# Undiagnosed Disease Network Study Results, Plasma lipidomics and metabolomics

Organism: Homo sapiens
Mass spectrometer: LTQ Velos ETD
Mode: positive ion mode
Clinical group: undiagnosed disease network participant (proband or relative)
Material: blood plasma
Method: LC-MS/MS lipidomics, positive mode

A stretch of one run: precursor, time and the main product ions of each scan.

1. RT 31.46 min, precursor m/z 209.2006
100.0673 ... 9.38
139.0349 ... 55.22
140.0013 ... 2.10
148.9677 ... 100.00
152.0202 ... 2.12
153.0458 ... 4.63
167.0218 ... 52.20
182.1983 ... 37.60
191.0342 ... 66.80

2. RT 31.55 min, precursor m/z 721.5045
184.0781 ... 2.82
301.1713 ... 2.31
397.1801 ... 5.08
578.0681 ... 2.33
586.0661 ... 3.81
594.4248 ... 3.61
595.2666 ... 2.96
597.5112 ... 8.02
598.6708 ... 3.09
604.1851 ... 2.30
636.6021 ... 11.22
639.1683 ... 2.74
660.4156 ... 2.42
661.2880 ... 6.36
662.2906 ... 5.18
663.4226 ... 13.46
702.5830 ... 8.61
721.5063 ... 100.00

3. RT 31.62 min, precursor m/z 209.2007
121.0931 ... 5.04
139.0105 ... 28.96
148.9866 ... 100.00
166.9533 ... 44.58
167.9675 ... 2.55
172.8482 ... 2.49
182.2080 ... 33.03
190.9829 ... 74.71

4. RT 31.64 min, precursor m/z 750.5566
219.1325 ... 3.19
607.3440 ... 9.14
626.5511 ... 11.91
630.5546 ... 4.04
632.7834 ... 3.71
663.3024 ... 100.00
665.2756 ... 10.31
669.3871 ... 4.20
690.3128 ... 15.39
692.5391 ... 10.68
693.2146 ... 2.21
703.5296 ... 2.76
706.7513 ... 2.77
707.5692 ... 2.87
712.1880 ... 3.54
714.3753 ... 2.57
732.5322 ... 16.64
750.5589 ... 52.39

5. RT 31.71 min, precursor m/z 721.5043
397.2767 ... 100.00
587.4521 ... 12.69
593.3170 ... 12.69
594.5551 ... 13.17
595.2763 ... 39.29
597.4472 ... 33.35
598.5380 ... 32.41
627.3596 ... 15.25
635.3201 ... 30.21
636.4507 ... 67.16
639.4255 ... 32.22
660.1606 ... 20.33
661.0331 ... 18.78
661.9977 ... 45.53
663.7117 ... 45.71
677.9177 ... 12.91
702.8430 ... 24.93
703.8356 ... 64.36

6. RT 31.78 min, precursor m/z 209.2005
83.1159 ... 2.39
138.1458 ... 4.83
139.0752 ... 46.14
148.9772 ... 100.00
150.0470 ... 5.63
152.1430 ... 5.38
153.1517 ... 11.00
166.1168 ... 6.38
167.0920 ... 47.44
168.0285 ... 3.16
182.2159 ... 62.16
183.2371 ... 2.15
190.9915 ... 78.76
192.0566 ... 2.93

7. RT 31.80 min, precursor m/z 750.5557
348.4305 ... 2.80
390.3427 ... 11.04
607.4645 ... 6.12
608.4965 ... 3.36
626.4758 ... 10.28
635.0292 ... 3.76
663.3638 ... 100.00
664.6011 ... 6.67
665.5804 ... 7.97
666.2692 ... 3.77
690.3298 ... 6.68
692.5839 ... 17.04
693.4452 ... 4.46
703.4449 ... 3.34
707.3946 ... 5.81
715.6074 ... 3.66
732.7691 ... 11.24
733.4568 ... 3.53

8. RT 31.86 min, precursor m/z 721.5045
270.0979 ... 3.13
579.2787 ... 3.27
581.1758 ... 3.46
594.4685 ... 3.53
597.4756 ... 9.05
605.1948 ... 5.87
618.6456 ... 3.27
636.4135 ... 16.21
639.2379 ... 5.55
658.7017 ... 3.27
661.4847 ... 12.12
662.2217 ... 3.95
663.1661 ... 5.78
669.0361 ... 5.02
703.3604 ... 7.35
704.5475 ... 3.52
711.9205 ... 10.31
721.5117 ... 100.00

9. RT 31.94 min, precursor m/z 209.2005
100.1018 ... 7.23
121.9834 ... 2.17
139.0693 ... 48.05
148.9845 ... 100.00
153.0705 ... 7.55
167.1073 ... 63.62
167.9488 ... 2.35
182.1531 ... 37.21
191.0843 ... 80.47

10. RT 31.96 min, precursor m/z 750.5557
364.2267 ... 2.21
382.4488 ... 2.48
390.2354 ... 3.81
551.1771 ... 2.19
607.4294 ... 11.51
608.2789 ... 4.43
626.5549 ... 18.36
635.2582 ... 2.71
663.3154 ... 100.00
665.3542 ... 3.22
674.3232 ... 2.93
690.3114 ... 2.71
692.4294 ... 21.39
712.5203 ... 2.16
731.8241 ... 3.66
732.7440 ... 3.63
733.4915 ... 3.60
750.5623 ... 32.42

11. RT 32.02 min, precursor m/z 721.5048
397.3629 ... 52.08
442.2659 ... 16.06
495.5551 ... 21.13
507.2663 ... 12.92
586.2225 ... 12.72
595.4417 ... 17.05
597.4738 ... 35.33
605.1698 ... 30.77
633.3134 ... 14.02
634.2558 ... 12.07
636.4794 ... 100.00
661.2411 ... 46.92
662.4885 ... 51.18
663.3796 ... 27.03
685.7539 ... 25.05
686.8065 ... 20.73
703.4747 ... 67.65
704.3068 ... 26.11

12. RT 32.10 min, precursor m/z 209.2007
139.0445 ... 32.03
148.9273 ... 100.00
152.1466 ... 4.65
153.0223 ... 6.79
166.9903 ... 56.45
181.0972 ... 2.03
182.1854 ... 33.25
189.9510 ... 5.18
191.0420 ... 67.09

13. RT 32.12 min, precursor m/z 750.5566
361.3488 ... 3.51
364.3641 ... 4.54
551.3431 ... 2.59
557.0274 ... 3.02
607.4694 ... 13.23
626.5878 ... 16.49
630.2747 ... 3.11
635.1876 ... 6.14
663.4653 ... 100.00
665.4165 ... 6.54
668.6002 ... 4.85
687.6857 ... 4.27
692.4471 ... 15.84
693.5638 ... 3.83
708.3743 ... 3.45
715.4811 ... 5.06
732.4158 ... 3.92
733.4238 ... 3.56

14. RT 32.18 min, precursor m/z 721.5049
397.3378 ... 28.87
425.3879 ... 37.88
442.4207 ... 21.26
594.4136 ... 20.73
595.4135 ... 50.83
597.3807 ... 38.20
604.6370 ... 24.57
605.2977 ... 29.30
607.3124 ... 20.98
633.6581 ... 21.05
636.2836 ... 100.00
638.5668 ... 27.20
661.3751 ... 79.07
663.0600 ... 56.83
677.5820 ... 34.45
685.7670 ... 34.18
703.5123 ... 89.06
704.4294 ... 27.68

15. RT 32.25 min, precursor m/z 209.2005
138.9942 ... 54.93
148.9656 ... 100.00
151.0203 ... 3.89
153.2019 ... 6.63
166.9843 ... 47.07
168.0207 ... 3.03
182.1249 ... 42.63
190.9804 ... 71.78

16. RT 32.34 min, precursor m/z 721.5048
397.4243 ... 23.52
478.2653 ... 25.29
492.0880 ... 22.48
493.9238 ... 22.81
510.9658 ... 22.97
586.1656 ... 52.25
595.5235 ... 26.38
597.3339 ... 100.00
605.3620 ... 34.70
635.9740 ... 55.73
636.6226 ... 38.29
645.6768 ... 29.82
661.4970 ... 45.01
662.4362 ... 34.92
663.5049 ... 67.98
685.8320 ... 27.95
703.5901 ... 62.94
704.5692 ... 30.56

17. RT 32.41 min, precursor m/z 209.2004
122.0819 ... 2.22
139.0425 ... 48.73
148.9857 ... 100.00
150.1936 ... 2.54
152.1103 ... 4.64
153.1042 ... 8.87
166.8220 ... 52.69
167.9723 ... 5.36
182.0967 ... 46.19
190.9782 ... 69.48
191.9297 ... 2.63

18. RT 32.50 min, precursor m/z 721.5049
277.2558 ... 22.36
397.3036 ... 54.27
436.2653 ... 19.79
555.5031 ... 23.96
581.1785 ... 34.64
594.4121 ... 34.27
595.3282 ... 29.31
597.6019 ... 46.12
604.9594 ... 33.46
605.7966 ... 29.37
635.6318 ... 34.58
636.7768 ... 100.00
638.3486 ... 30.94
661.4507 ... 72.18
663.1707 ... 32.88
685.4398 ... 25.88
703.5160 ... 79.70
704.4920 ... 36.05

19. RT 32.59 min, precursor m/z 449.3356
85.1192 ... 11.47
133.0518 ... 13.76
306.0743 ... 10.27
309.2554 ... 17.07
333.0261 ... 31.20
347.9297 ... 9.17
363.9397 ... 23.47
377.3292 ... 12.27
389.2712 ... 22.05
390.2976 ... 17.30
391.0999 ... 41.33
413.6516 ... 9.14
414.4322 ... 10.62
421.5053 ... 13.93
431.3759 ... 82.23
432.0931 ... 16.37
432.9366 ... 12.71
449.3304 ... 100.00

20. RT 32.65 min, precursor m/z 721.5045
351.1713 ... 27.16
447.2158 ... 28.44
580.5941 ... 39.88
595.4713 ... 42.24
597.4122 ... 60.58
603.4001 ... 35.67
616.5901 ... 35.87
636.3073 ... 100.00
636.9673 ... 36.44
661.3041 ... 69.58
662.0839 ... 30.47
662.9774 ... 81.61
663.8725 ... 82.05
677.5544 ... 28.79
682.8065 ... 26.90
685.2966 ... 31.15
686.5816 ... 24.40
703.6118 ... 80.03

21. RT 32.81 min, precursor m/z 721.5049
397.2758 ... 98.13
455.4482 ... 19.18
590.7454 ... 19.77
595.1438 ... 49.84
597.3929 ... 31.29
600.2065 ... 19.38
602.9120 ... 28.91
603.9359 ... 21.34
606.0433 ... 30.39
635.9907 ... 100.00
636.9033 ... 45.85
639.0944 ... 27.73
643.4543 ... 24.96
661.3954 ... 37.84
663.3541 ... 63.63
702.4014 ... 30.29
703.4873 ... 99.35
704.2894 ... 34.78

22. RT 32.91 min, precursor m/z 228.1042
97.0679 ... 6.00
105.9686 ... 4.09
112.1523 ... 5.86
115.0956 ... 6.72
134.0924 ... 2.68
141.0924 ... 4.62
142.1859 ... 29.91
167.9908 ... 51.12
169.0943 ... 18.49
170.1409 ... 39.43
186.0878 ... 4.55
187.0721 ... 100.00
187.9695 ... 16.11
192.9492 ... 4.91
199.1240 ... 5.18
200.1272 ... 8.60
210.2321 ... 16.38
211.1041 ... 42.92

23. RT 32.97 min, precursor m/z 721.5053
385.2305 ... 20.93
397.3112 ... 40.27
533.3915 ... 20.81
595.3386 ... 30.67
597.8112 ... 19.24
604.0875 ... 30.07
605.2568 ... 20.37
616.1993 ... 18.56
635.8409 ... 18.65
636.6699 ... 36.61
638.9883 ... 25.54
651.6655 ... 23.08
658.6451 ... 39.38
661.4049 ... 100.00
662.5474 ... 36.41
663.3925 ... 76.83
676.5507 ... 21.12
702.6647 ... 27.46

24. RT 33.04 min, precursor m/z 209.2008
100.1041 ... 13.00
123.1008 ... 2.92
124.1127 ... 2.44
139.0559 ... 40.82
148.9693 ... 100.00
150.0088 ... 2.03
152.0056 ... 10.25
153.1978 ... 9.28
167.0085 ... 42.68
181.0811 ... 2.05
182.1635 ... 45.21
182.9842 ... 2.28
191.0338 ... 77.93

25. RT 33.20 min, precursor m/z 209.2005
100.1399 ... 7.67
138.1588 ... 3.67
139.0813 ... 43.55
148.9616 ... 100.00
151.9666 ... 3.07
153.1688 ... 3.78
166.0817 ... 5.36
167.1127 ... 34.40
168.1058 ... 2.26
173.1827 ... 2.48
179.9340 ... 2.72
182.1103 ... 33.52
190.9767 ... 66.06

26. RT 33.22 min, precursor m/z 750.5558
607.3584 ... 15.93
626.5662 ... 10.27
633.1606 ... 3.85
635.0843 ... 5.15
647.6967 ... 6.65
652.4892 ... 6.71
654.7615 ... 5.04
663.4657 ... 100.00
665.9885 ... 7.74
667.9965 ... 7.81
690.9128 ... 6.40
691.8290 ... 6.19
692.5474 ... 33.67
693.2886 ... 8.34
705.6888 ... 4.23
714.7595 ... 7.72
732.3408 ... 22.34
733.0223 ... 5.82

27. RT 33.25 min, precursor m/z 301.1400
147.0557 ... 34.39
187.0706 ... 12.29
209.2292 ... 55.14
215.0253 ... 37.03
226.8265 ... 17.47
243.0621 ... 18.98
244.0367 ... 13.39
245.0583 ... 100.00
253.1618 ... 38.86
255.1584 ... 22.05
283.1193 ... 59.91

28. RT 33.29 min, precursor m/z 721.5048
397.0751 ... 22.10
443.2281 ... 15.04
525.6304 ... 13.44
581.2738 ... 20.46
594.2151 ... 13.10
595.3215 ... 16.76
597.4619 ... 66.94
623.0349 ... 26.09
634.8337 ... 24.27
636.3046 ... 100.00
661.1895 ... 25.82
661.8479 ... 18.24
663.0145 ... 45.65
663.6340 ... 14.18
664.4353 ... 22.94
685.5218 ... 21.24
703.4456 ... 46.99
704.4326 ... 20.01

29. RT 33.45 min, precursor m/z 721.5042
397.3325 ... 84.31
437.3963 ... 38.78
441.5222 ... 25.22
469.2227 ... 33.93
574.3716 ... 24.88
576.7198 ... 25.77
581.7286 ... 27.62
585.6313 ... 36.00
595.3463 ... 24.78
602.0836 ... 25.55
603.7692 ... 39.81
636.1776 ... 67.47
661.6440 ... 90.14
663.0242 ... 53.43
663.6454 ... 75.79
702.7492 ... 34.56
703.6423 ... 100.00
704.5618 ... 26.97

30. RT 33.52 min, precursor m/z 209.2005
139.0617 ... 39.92
148.9437 ... 100.00
149.8304 ... 3.87
152.1259 ... 5.41
166.9188 ... 49.37
182.0931 ... 42.16
190.9595 ... 77.88
192.1137 ... 4.64

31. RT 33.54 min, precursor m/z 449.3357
99.0945 ... 25.52
220.9739 ... 17.33
284.9966 ... 21.17
291.1566 ... 19.32
313.0964 ... 18.29
313.9652 ... 17.89
331.3601 ... 35.74
332.9614 ... 36.09
365.0850 ... 16.96
367.1348 ... 34.22
371.1932 ... 18.54
381.1553 ... 42.31
389.4422 ... 66.74
390.6755 ... 71.56
391.2810 ... 100.00
392.0602 ... 46.82
413.2008 ... 25.21
431.5067 ... 84.77

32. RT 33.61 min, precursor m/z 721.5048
279.2713 ... 20.25
397.2823 ... 39.26
464.3211 ... 22.00
548.3444 ... 23.78
553.9203 ... 25.50
580.2958 ... 46.87
594.3840 ... 32.55
597.5074 ... 41.55
603.2057 ... 24.71
604.1404 ... 39.82
636.2617 ... 100.00
661.2740 ... 70.04
662.6309 ... 43.09
663.8674 ... 67.45
685.9219 ... 50.95
686.8065 ... 24.84
703.6825 ... 80.92
704.5991 ... 32.39

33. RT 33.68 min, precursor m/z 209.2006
100.0368 ... 10.73
110.0407 ... 2.03
135.0161 ... 2.56
138.9926 ... 25.32
148.9254 ... 100.00
152.1700 ... 6.48
153.1753 ... 5.91
165.9841 ... 6.90
167.0373 ... 44.36
167.9650 ... 3.34
182.1085 ... 49.10
190.9370 ... 65.82

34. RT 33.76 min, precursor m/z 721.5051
352.2411 ... 26.03
397.3731 ... 49.35
416.8257 ... 31.58
442.2156 ... 23.97
587.7177 ... 37.15
595.3156 ... 26.44
597.6178 ... 40.86
636.2833 ... 100.00
636.9662 ... 35.03
647.4974 ... 18.33
661.4809 ... 81.03
663.7397 ... 54.12
677.4858 ... 23.66
685.4258 ... 25.58
702.6098 ... 27.61
703.6030 ... 62.75
704.5021 ... 31.22
712.5406 ... 20.88

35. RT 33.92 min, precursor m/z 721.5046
352.2652 ... 24.74
397.2839 ... 26.99
399.1020 ... 32.18
442.3380 ... 35.41
468.3633 ... 22.63
533.5085 ... 33.50
574.4160 ... 21.12
595.3634 ... 34.92
597.5556 ... 71.06
603.0684 ... 39.55
605.0827 ... 30.74
636.1602 ... 100.00
636.9765 ... 40.97
661.4647 ... 65.50
663.3527 ... 43.96
694.5124 ... 21.33
702.3859 ... 30.57
703.5576 ... 92.75

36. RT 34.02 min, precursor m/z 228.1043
58.0151 ... 4.91
65.0929 ... 6.22
112.9795 ... 8.37
134.1349 ... 9.53
139.8418 ... 5.20
143.0462 ... 13.96
157.0896 ... 9.34
166.9303 ... 7.78
167.9867 ... 51.03
175.0111 ... 40.38
182.0466 ... 5.06
185.9185 ... 28.64
186.9952 ... 100.00
193.1206 ... 5.05
196.2534 ... 5.20
210.2202 ... 56.35
211.2067 ... 17.50
213.1326 ... 24.05
